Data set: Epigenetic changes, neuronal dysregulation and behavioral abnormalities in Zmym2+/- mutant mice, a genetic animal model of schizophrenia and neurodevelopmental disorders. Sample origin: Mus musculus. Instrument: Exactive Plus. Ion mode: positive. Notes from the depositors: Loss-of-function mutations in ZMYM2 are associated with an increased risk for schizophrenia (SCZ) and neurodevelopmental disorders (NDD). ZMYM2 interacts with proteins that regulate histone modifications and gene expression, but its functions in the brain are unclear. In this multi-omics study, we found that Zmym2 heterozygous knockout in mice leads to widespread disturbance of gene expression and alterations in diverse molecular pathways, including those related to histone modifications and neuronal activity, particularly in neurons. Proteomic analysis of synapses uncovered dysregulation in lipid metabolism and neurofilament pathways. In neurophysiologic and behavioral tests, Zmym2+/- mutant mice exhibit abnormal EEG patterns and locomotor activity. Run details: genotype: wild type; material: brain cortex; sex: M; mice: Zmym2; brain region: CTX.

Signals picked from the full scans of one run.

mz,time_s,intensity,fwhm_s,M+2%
812.660,560,1.7e5,2,-
498.416,560,1.5e5,3,-
816.576,560,2.9e5,7,-
834.643,560,2.1e5,2,-
648.557,561,2.1e5,2,-
402.359,561,1.3e5,3,-
771.575,561,5.0e5,5,-
808.091,561,3.7e5,3,-
802.064,561,2.5e5,3,-
794.607,562,6.8e5,5,-
847.672,562,6.3e5,4,-
605.550,562,3.0e5,6,-
880.621,562,2.1e5,4,-
611.542,562,1.8e5,3,-
413.786,562,4.4e5,5,-
801.113,563,3.9e5,2,-
255.232,563,1.5e5,5,-
447.348,563,1.5e5,2,-
790.066,563,3.1e5,2,-
728.595,563,1.6e5,3,-
642.547,563,1.7e5,2,-
795.610,564,4.2e5,4,-
803.577,564,3.0e5,5,-
655.567,564,2.9e5,3,-
736.578,564,2.3e5,9,-
802.574,564,5.1e5,6,-
579.584,564,3.8e5,3,-
906.635,564,2.2e5,3,-
577.576,565,7.3e5,2,-
802.641,565,5.1e5,4,-
791.565,565,4.4e5,4,-
730.620,565,2.8e5,9,-
821.627,565,2.4e5,2,-
721.509,565,2.1e5,5,-
812.107,565,1.6e5,3,-
817.582,565,1.6e5,2,-
812.546,565,1.5e5,5,-
837.550,565,3.6e5,14,-
512.433,565,1.9e5,2,-
551.505,565,1.5e5,5,-
529.464,565,1.3e5,2,-
718.571,565,1.1e5,3,-
644.562,565,2.7e5,3,-
314.278,565,1.8e5,4,-
618.572,565,1.8e5,1,-
476.419,565,1.6e5,6,-
411.385,565,1.1e5,12,-
272.259,565,9.9e4,2,-
411.348,565,1.3e5,5,-
439.380,565,1.3e5,3,-
832.586,565,1.2e5,4,-
601.524,565,1.2e5,2,-
595.532,566,3.4e5,2,-
591.498,566,1.7e5,2,-
758.610,566,1.5e5,4,-
825.576,566,1.2e5,2,-
450.158,566,7.5e4,2,-
577.520,566,7.2e5,4,-
834.645,566,6.8e5,3,13
339.290,566,6.1e5,3,-
633.487,566,5.8e5,2,-
717.564,566,3.9e5,3,-
878.588,566,3.9e5,4,-
921.595,566,1.9e5,3,-
637.307,566,1.9e5,2,-
800.618,566,1.4e5,1,-
397.369,566,1.4e5,2,-
632.540,566,1.2e5,2,-
715.594,566,1.2e5,4,-
813.119,566,1.0e5,3,-
385.236,566,9.9e4,3,-
453.395,566,9.8e4,105,-
558.511,566,7.2e4,1,-
761.655,566,6.9e5,4,-
359.316,566,2.0e5,72,-
897.584,566,1.6e5,2,-
766.611,566,9.4e4,3,-
288.299,566,8.3e4,2,-
279.160,566,1.5e5,21,-
922.611,566,1.3e5,2,-
794.652,566,1.3e5,3,-
775.602,566,1.2e5,5,-
329.006,566,9.4e4,9,-
241.217,566,9.0e4,3,-
866.594,567,1.8e5,3,-
820.525,567,1.4e5,3,-
824.108,567,1.3e5,2,-
852.589,567,1.2e5,3,-
532.441,567,9.1e4,17,-
388.343,567,9.0e4,6,-
716.561,567,7.3e5,3,-
786.659,567,6.6e5,8,-
820.580,567,3.3e5,6,-
827.662,567,2.8e5,2,-
544.495,567,1.9e5,5,-
716.605,567,1.3e5,6,-
696.504,567,1.2e5,13,-
653.584,567,1.2e5,2,-
738.544,567,1.2e5,4,-
569.435,567,9.0e4,2,-
754.620,567,8.6e4,2,-
865.655,567,5.0e5,5,-
762.657,567,3.8e5,4,-
778.625,567,2.3e5,4,-
600.521,567,1.5e5,5,-
618.546,567,1.2e5,3,-
327.009,567,1.2e5,4,-
722.512,567,1.2e5,10,-
531.479,567,1.1e5,10,-
556.459,567,1.1e5,9,-
566.552,567,8.7e4,4,-
796.664,568,4.5e5,4,17
526.448,568,1.4e5,18,-
278.233,568,9.4e4,4,-
467.375,568,7.9e4,3,-
297.243,568,7.2e4,3,-
766.577,568,5.7e5,3,-
638.610,568,5.2e5,4,14
787.661,568,2.2e5,3,-
821.591,568,1.7e5,5,-
740.605,568,1.0e5,3,-
439.416,568,8.7e4,6,-
500.396,568,8.3e4,7,-
898.630,568,1.3e5,3,-
743.623,568,1.2e5,4,-
470.422,568,1.1e5,12,-
538.540,568,1.1e5,14,-
680.546,568,8.6e4,2,-
361.275,568,7.5e4,2,-
820.139,568,1.4e5,2,-
343.212,568,1.3e5,4,-
907.623,569,2.2e5,4,-
884.614,569,2.5e5,3,-
283.264,569,1.3e5,87,-
565.520,569,1.2e5,3,-
377.270,569,9.0e4,3,-
502.376,569,8.0e4,3,-
602.589,569,1.4e5,4,-
430.390,569,1.1e5,21,-
766.657,569,9.9e4,4,-
901.604,569,9.7e4,2,-
614.538,569,8.7e4,2,-
369.301,569,8.6e4,10,-
696.579,569,7.8e4,6,-
302.306,569,7.7e4,3,-
554.443,569,1.0e5,33,-
578.589,569,9.7e4,3,-
458.386,569,8.6e4,6,-
239.149,569,8.5e4,2,-
311.259,569,7.6e4,5,-
327.079,570,1.1e5,12,-
570.438,570,1.0e5,7,-
589.532,570,8.7e4,5,-
909.591,570,7.8e4,2,-
908.588,570,7.3e4,2,-
707.503,570,1.6e5,3,-
481.463,570,1.4e5,4,-
833.613,570,1.3e5,4,-
355.322,570,1.2e5,22,-
654.531,570,8.2e4,3,-
712.610,570,8.1e4,5,-
879.591,570,7.9e4,2,-
642.581,570,1.0e5,2,-
598.469,570,9.9e4,6,-
596.490,570,9.1e4,12,-
584.491,570,8.6e4,7,-
388.256,570,7.6e4,2,-
700.590,571,6.8e5,3,13
756.584,571,4.4e5,4,14
421.336,571,1.1e5,32,-
625.520,571,8.8e4,3,-
668.562,571,8.3e4,3,-
768.590,571,3.9e5,4,-
742.577,571,2.4e5,5,-
744.636,571,1.6e5,7,-
708.507,571,1.3e5,3,-
853.679,571,1.1e5,3,-
355.286,571,8.1e4,2,-
236.067,571,2.7e5,3,-
288.283,571,2.0e5,3,-
554.463,571,1.3e5,6,-
774.255,571,1.2e5,3,-
455.375,571,7.9e4,5,-
236.080,571,7.9e4,3,-
530.516,571,7.6e4,3,-
726.543,571,5.6e5,3,-
773.654,571,4.5e5,3,19
664.625,571,3.0e5,4,-
537.538,571,2.7e5,18,-
916.647,571,1.5e5,3,-
605.514,571,9.4e4,4,-
794.682,571,9.2e4,3,-
481.427,571,7.9e4,2,-
612.521,571,7.7e4,16,-
857.721,572,5.6e5,3,-
910.631,572,1.5e5,2,-
933.638,572,1.5e5,3,-
597.603,572,9.2e4,2,-
601.561,572,8.9e4,4,-
799.642,572,8.6e4,3,-
